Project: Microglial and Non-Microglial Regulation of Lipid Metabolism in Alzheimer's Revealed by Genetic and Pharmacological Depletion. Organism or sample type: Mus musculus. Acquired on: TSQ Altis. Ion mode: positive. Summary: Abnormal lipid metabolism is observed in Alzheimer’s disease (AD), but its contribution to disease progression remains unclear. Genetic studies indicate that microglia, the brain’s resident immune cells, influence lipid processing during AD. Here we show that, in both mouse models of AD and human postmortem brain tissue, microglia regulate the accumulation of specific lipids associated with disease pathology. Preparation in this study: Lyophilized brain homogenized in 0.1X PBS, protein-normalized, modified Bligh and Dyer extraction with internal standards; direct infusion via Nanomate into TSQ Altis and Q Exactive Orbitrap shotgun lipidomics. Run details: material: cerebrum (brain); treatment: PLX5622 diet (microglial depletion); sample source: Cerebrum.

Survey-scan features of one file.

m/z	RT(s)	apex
986.7	358	3.4e5
728.3	358	3.0e5
985.7	358	3.0e5
826.1	358	3.3e5
937.2	358	3.1e5
719.8	358	2.8e5
894.7	358	2.8e5
750.4	359	9.9e5
880.3	359	4.2e5
945.8	359	3.6e5
876.1	359	3.3e5
877.7	359	3.0e5
906.5	359	3.0e5
917.6	359	2.9e5
750.0	360	4.0e5
615.4	360	3.0e5
690.5	360	2.9e5
750.7	361	7.3e5
904.5	361	4.4e5
903.5	361	3.5e5
667.6	361	3.1e5
915.8	361	3.1e5
882.0	361	3.1e5
624.8	361	3.0e5
954.1	362	3.6e5
719.4	362	3.3e5
874.7	362	3.0e5
936.6	362	2.9e5
920.5	362	2.8e5
716.5	362	3.7e5
846.2	362	3.0e5
752.6	363	9.8e5
941.2	363	3.1e5
678.5	363	2.8e5
661.2	364	3.3e5
868.5	364	3.2e5
601.6	364	3.1e5
689.4	364	2.7e5
918.9	364	2.7e5
746.5	365	1.4e6
630.5	365	3.2e5
746.9	366	9.5e5
730.6	366	5.5e5
880.7	366	3.9e5
926.9	366	2.7e5
733.0	366	3.2e5
934.4	366	2.9e5
688.5	366	2.7e5
628.4	367	3.6e5
915.3	367	3.2e5
927.8	367	3.0e5
960.7	367	2.8e5
858.3	368	4.4e5
687.2	368	3.4e5
954.7	368	2.9e5
998.8	369	3.2e5
874.3	370	4.4e5
831.3	370	3.6e5
970.4	370	2.9e5
603.1	370	2.8e5
975.8	370	2.7e5
645.5	370	4.2e5
986.7	370	2.7e5
750.2	371	6.3e5
947.7	372	2.8e5
981.6	373	3.4e5
876.5	373	3.0e5
909.9	373	2.9e5
913.7	374	5.3e5
824.4	374	5.3e5
866.6	374	4.5e5
654.3	374	4.0e5
825.8	374	3.8e5
897.1	374	3.6e5
868.8	375	3.4e5
908.6	375	3.0e5
882.8	375	2.9e5
728.6	375	2.8e5
826.6	376	5.6e5
885.5	376	3.6e5
825.5	377	3.9e5
867.6	377	3.5e5
895.4	377	3.0e5
632.9	377	2.7e5
634.5	378	2.7e5
983.1	378	3.5e5
613.0	378	3.3e5
971.3	378	3.1e5
869.9	378	3.0e5
964.4	378	2.7e5
990.2	378	2.7e5
990.7	379	3.1e5
930.8	379	2.9e5
860.3	380	4.4e5
893.7	380	3.8e5
896.4	380	3.5e5
900.9	380	3.2e5
729.5	380	2.9e5
745.5	381	5.3e5
913.9	381	5.2e5
691.3	381	3.6e5
974.7	381	3.0e5
881.7	381	3.0e5
601.7	381	3.0e5
989.7	381	2.9e5
863.5	381	2.8e5
713.4	382	5.8e5
822.3	382	5.3e5
707.5	382	4.7e5
659.6	382	3.5e5
898.1	382	3.2e5
924.6	382	3.1e5
953.2	382	3.1e5
932.6	382	2.9e5
890.5	382	2.9e5
670.4	383	3.6e5
895.1	384	2.9e5
751.2	385	6.3e5
881.2	385	2.8e5
967.0	386	2.8e5
967.9	386	2.7e5
852.4	386	6.4e5
717.9	386	3.3e5
619.2	386	3.3e5
912.1	386	3.1e5
858.2	386	2.9e5
686.5	386	2.9e5
632.9	386	2.8e5
601.7	387	4.4e5
828.2	387	3.9e5
677.3	387	3.6e5
918.7	387	3.5e5
687.4	387	3.4e5
603.8	387	3.0e5
667.5	387	2.9e5
715.4	387	2.7e5
615.2	388	4.1e5
876.8	388	3.4e5
624.2	389	4.0e5
900.8	389	3.0e5
661.9	389	2.8e5
969.3	389	2.7e5
745.7	390	3.9e5
716.3	390	3.8e5
896.2	390	3.5e5
906.8	390	3.2e5
687.0	390	2.8e5
972.6	390	2.8e5
629.5	391	3.5e5
992.6	391	3.2e5
605.5	391	3.1e5
878.2	391	2.8e5
913.6	392	3.9e5
733.8	392	3.3e5
939.4	392	2.9e5
894.9	392	2.8e5
827.7	393	4.0e5
829.8	393	4.0e5
663.4	393	3.9e5
945.7	393	3.1e5
728.0	393	2.9e5
897.5	394	6.7e5
868.5	394	3.6e5
952.6	394	2.8e5
936.9	394	2.8e5
865.6	394	5.2e5
879.0	395	3.3e5
996.4	395	3.0e5
719.3	395	2.9e5
830.9	396	3.5e5
717.5	396	3.0e5
691.7	396	2.8e5
746.3	397	8.8e5
870.7	397	5.7e5
978.5	397	3.4e5
718.5	397	3.2e5
922.7	397	2.9e5
929.6	397	2.8e5
977.5	397	2.7e5
712.5	398	8.2e5
962.7	398	3.4e5
651.2	398	2.7e5
941.7	398	2.8e5
750.7	399	8.5e5
751.6	399	6.7e5
884.6	399	4.2e5
885.8	399	4.0e5
651.6	399	3.7e5
928.4	399	2.9e5
944.2	399	2.8e5
898.0	399	2.8e5
619.6	399	2.8e5
904.6	399	2.8e5
979.6	400	2.9e5
958.1	400	2.8e5
899.1	401	3.1e5
874.6	401	3.1e5
711.2	402	6.2e5
703.4	402	4.7e5
898.7	402	4.0e5
718.1	402	4.0e5
969.8	402	2.8e5
601.2	402	5.9e5
730.4	402	4.4e5
687.8	402	3.5e5
927.0	402	3.0e5
925.6	402	2.7e5
956.3	402	2.7e5
752.4	403	8.4e5
896.5	403	4.3e5
943.7	403	3.2e5
677.2	403	3.2e5
944.6	403	3.1e5
966.6	403	2.9e5
946.4	404	3.0e5
889.5	404	2.9e5
887.4	406	3.1e5
962.4	406	2.9e5
690.9	406	2.9e5
826.3	406	6.0e5
603.4	406	3.5e5
864.9	406	3.3e5
887.7	406	3.1e5
903.6	406	3.0e5
712.7	407	3.9e5
633.1	407	3.1e5
956.5	407	2.8e5
971.8	407	2.7e5
891.7	407	2.7e5
870.3	408	3.3e5
866.1	408	3.3e5
946.8	408	3.0e5
749.0	409	8.2e5
719.9	409	3.2e5
942.6	409	2.9e5
953.7	409	2.8e5
677.7	409	2.7e5
857.8	410	3.0e5
923.6	410	2.9e5
873.6	410	2.9e5
716.5	410	2.8e5
777.8	410	7.3e5
645.4	410	3.5e5
718.1	410	2.9e5
901.4	410	2.8e5
732.2	411	3.7e5
601.5	411	3.5e5
938.5	411	3.0e5
616.6	411	2.8e5
902.6	412	3.0e5
881.6	412	3.0e5
603.1	412	3.0e5
915.1	412	2.9e5
624.0	413	3.3e5
653.8	414	6.3e5
907.6	414	2.9e5
913.6	414	4.7e5
671.5	414	3.3e5
669.8	414	3.2e5
908.6	414	3.0e5
920.4	414	2.8e5
871.6	415	3.5e5
916.3	415	3.0e5
934.5	415	2.9e5
604.0	415	2.8e5
670.7	415	2.8e5
922.0	415	2.7e5
751.3	416	4.4e5
690.1	416	3.2e5
900.9	416	2.8e5
730.6	417	5.5e5
915.7	417	3.8e5
888.6	417	3.6e5
875.5	417	3.0e5
873.1	417	2.9e5
605.5	417	2.7e5
721.0	418	3.9e5
703.5	418	2.9e5
871.1	418	2.7e5
845.2	418	3.3e5
827.9	418	3.0e5
730.1	420	4.2e5
906.6	420	3.2e5
959.5	420	2.9e5
604.4	420	2.7e5
829.7	541	3.6e5
645.6	541	3.4e5
825.8	541	3.3e5
629.5	541	3.3e5
717.3	541	3.0e5
601.0	541	3.0e5
993.5	541	2.7e5
748.8	543	5.0e5
467.1	544	2.7e5
357.1	544	2.7e5
941.4	544	2.7e5
530.4	545	3.2e5
595.2	547	5.1e5
719.5	547	3.3e5
824.4	548	4.2e5
572.4	548	2.9e5
688.9	548	2.9e5
893.6	548	2.9e5
491.3	550	3.4e5
377.2	552	1.7e6
566.4	552	5.0e5
603.4	552	4.5e5
689.3	552	3.2e5
433.2	552	3.1e5
995.7	552	2.9e5
718.6	552	2.7e5
871.3	552	2.7e5
631.3	553	3.3e5
457.2	553	3.0e5
383.1	553	2.7e5
750.9	554	4.1e5
928.8	556	3.1e5
595.6	557	7.0e5
366.2	557	4.8e5
704.2	557	3.5e5
892.6	558	3.7e5
891.4	558	2.9e5
960.4	558	2.9e5
451.1	560	5.3e5
691.6	560	5.0e5
575.3	560	3.1e5
603.7	560	3.1e5
573.4	560	3.0e5
439.2	560	2.8e5
869.7	561	4.8e5
631.6	561	3.9e5
929.6	561	2.8e5
924.6	561	2.8e5
479.3	562	5.3e5
411.2	562	4.1e5
487.3	562	3.3e5
653.5	566	8.3e5
731.0	566	4.1e5
899.4	566	3.7e5
688.5	566	2.9e5
940.7	566	2.8e5
824.6	567	5.4e5
600.2	567	4.1e5
896.4	567	4.1e5
745.7	567	3.8e5
373.1	567	3.4e5
713.6	567	3.3e5
395.1	567	3.2e5
463.2	567	3.0e5
717.6	567	2.9e5
480.2	567	2.8e5
421.2	569	6.9e5
752.3	569	5.5e5
826.3	569	4.2e5
375.2	569	3.4e5
566.8	570	4.0e5
378.2	570	3.6e5
971.7	570	3.2e5
711.9	571	3.9e5
865.5	571	3.5e5
353.1	571	3.3e5
489.2	571	2.8e5
469.1	571	2.7e5
828.9	573	5.5e5
913.6	573	4.7e5
859.6	573	3.9e5
983.6	573	2.8e5
359.1	574	3.9e5
887.4	574	3.6e5
691.4	574	3.5e5
551.3	574	2.9e5
852.6	575	4.7e5
751.3	575	4.6e5
667.5	575	4.0e5
876.4	575	3.6e5
566.4	577	5.0e5
893.3	577	2.9e5
397.2	578	6.6e5
910.6	578	3.5e5
862.6	579	6.8e5
361.2	579	4.1e5
477.2	579	4.0e5
536.3	579	3.9e5
545.3	579	3.8e5
461.3	579	3.6e5
419.2	579	3.6e5
598.7	579	3.3e5
901.7	579	3.2e5
890.6	579	3.0e5
703.5	579	3.0e5
360.2	579	2.7e5
368.3	580	3.8e5
465.2	580	2.8e5
946.5	580	2.7e5
405.2	582	4.8e5
878.7	582	4.1e5
467.2	582	3.3e5
605.4	582	2.8e5
898.6	583	4.4e5
900.6	583	3.7e5
